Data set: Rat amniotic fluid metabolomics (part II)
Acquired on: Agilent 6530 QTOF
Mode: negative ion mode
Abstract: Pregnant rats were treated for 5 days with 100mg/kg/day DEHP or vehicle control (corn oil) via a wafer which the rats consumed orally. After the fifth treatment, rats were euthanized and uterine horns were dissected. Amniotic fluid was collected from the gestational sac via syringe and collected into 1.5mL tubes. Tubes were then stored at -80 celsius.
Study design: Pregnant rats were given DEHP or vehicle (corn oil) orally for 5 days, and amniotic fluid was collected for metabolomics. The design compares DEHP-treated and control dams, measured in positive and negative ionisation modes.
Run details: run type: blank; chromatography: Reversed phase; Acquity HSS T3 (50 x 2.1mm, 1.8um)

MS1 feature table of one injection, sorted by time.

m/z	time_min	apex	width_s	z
473.296	21.15	1.6e3	10	-
313.238	21.16	1.9e3	6	-
290.913	21.16	1.6e3	4	-
334.902	21.17	8.0e3	5	1
332.905	21.17	6.6e3	5	1
584.357	21.19	9.0e3	4	1
333.206	21.20	4.5e3	4	1
351.231	21.20	3.0e3	4	1
383.242	21.20	2.8e3	5	1
307.188	21.20	1.9e3	4	-
317.212	21.24	7.3e3	5	-
607.347	21.25	1.6e3	4	-
389.269	21.25	5.7e3	4	1
513.273	21.25	4.7e3	17	-
364.226	21.25	1.9e3	8	-
232.915	21.25	1.7e3	16	-
351.251	21.26	1.8e3	3	1
367.246	21.26	1.4e3	7	-
238.076	21.27	2.2e3	4	-
255.630	21.29	1.9e3	9	-
431.316	21.30	2.0e3	3	1
493.315	21.30	1.7e3	5	-
197.154	21.30	5.0e3	4	1
119.908	21.30	2.7e3	92	-
455.249	21.31	6.8e3	18	-
377.256	21.31	3.6e3	3	-
255.232	21.31	2.0e3	5	-
495.293	21.31	1.5e3	5	-
502.272	21.32	7.8e3	4	1
580.288	21.32	4.7e3	4	1
642.258	21.32	1.7e3	3	-
584.232	21.32	1.4e3	4	1
536.297	21.33	2.5e3	6	1
337.237	21.34	2.1e3	2	-
485.313	21.35	1.7e3	28	-
267.196	21.35	9.0e3	3	1
658.360	21.36	4.3e3	4	1
556.331	21.36	3.2e3	10	1
339.217	21.36	2.5e3	4	1
669.277	21.36	2.4e3	7	1
363.217	21.36	1.5e3	3	-
377.264	21.37	3.9e3	4	-
611.380	21.37	2.3e3	12	-
456.250	21.37	2.1e3	19	-
331.194	21.38	1.5e3	4	-
315.163	21.39	3.7e3	4	1
146.928	21.39	1.8e3	36	-
391.280	21.39	1.7e3	16	-
232.916	21.39	1.6e3	17	-
445.260	21.40	2.9e3	4	1
255.632	21.40	2.2e3	23	2
315.251	21.40	2.0e3	5	-
393.263	21.40	1.4e3	4	-
299.223	21.42	3.0e3	6	1
299.221	21.43	3.9e3	4	1
333.207	21.43	1.7e3	4	-
385.202	21.43	1.4e3	5	-
280.622	21.44	1.7e3	64	-
378.265	21.45	1.7e3	5	-
475.326	21.46	4.5e3	4	1
391.279	21.47	2.1e3	5	-
534.255	21.47	1.7e3	30	1
269.212	21.48	7.4e3	4	1
293.212	21.50	6.1e3	6	1
581.243	21.50	3.8e3	6	1
425.188	21.50	3.7e3	5	1
643.289	21.50	3.4e3	4	1
309.207	21.50	8.7e3	4	-
353.188	21.50	3.5e3	4	-
281.248	21.50	2.9e3	3	1
395.156	21.50	2.7e3	4	-
420.093	21.50	2.3e3	4	1
332.205	21.50	2.2e3	4	-
378.152	21.50	1.9e3	3	-
470.347	21.50	1.8e3	3	-
538.331	21.50	1.6e3	3	-
396.156	21.50	1.6e3	3	-
479.338	21.51	6.0e3	4	1
425.185	21.51	4.4e3	6	1
431.203	21.51	2.5e3	3	1
493.173	21.51	1.8e3	4	-
405.264	21.52	3.6e3	5	1
431.311	21.52	1.5e3	6	-
651.374	21.53	2.1e3	3	1
319.228	21.54	6.8e3	4	-
659.147	21.54	5.2e3	4	1
643.269	21.55	2.6e3	5	1
762.530	21.55	2.5e3	4	1
563.174	21.55	1.9e3	4	-
527.195	21.55	1.0e4	4	1
429.298	21.55	1.9e3	3	-
552.290	21.55	1.5e3	8	1
477.355	21.56	2.8e3	3	-
974.527	21.56	2.1e3	4	1
283.109	21.57	7.8e3	4	1
584.231	21.57	7.4e3	4	1
642.258	21.57	6.0e3	4	-
598.245	21.57	5.6e3	4	1
570.259	21.57	5.3e3	4	1
452.280	21.57	4.8e3	4	-
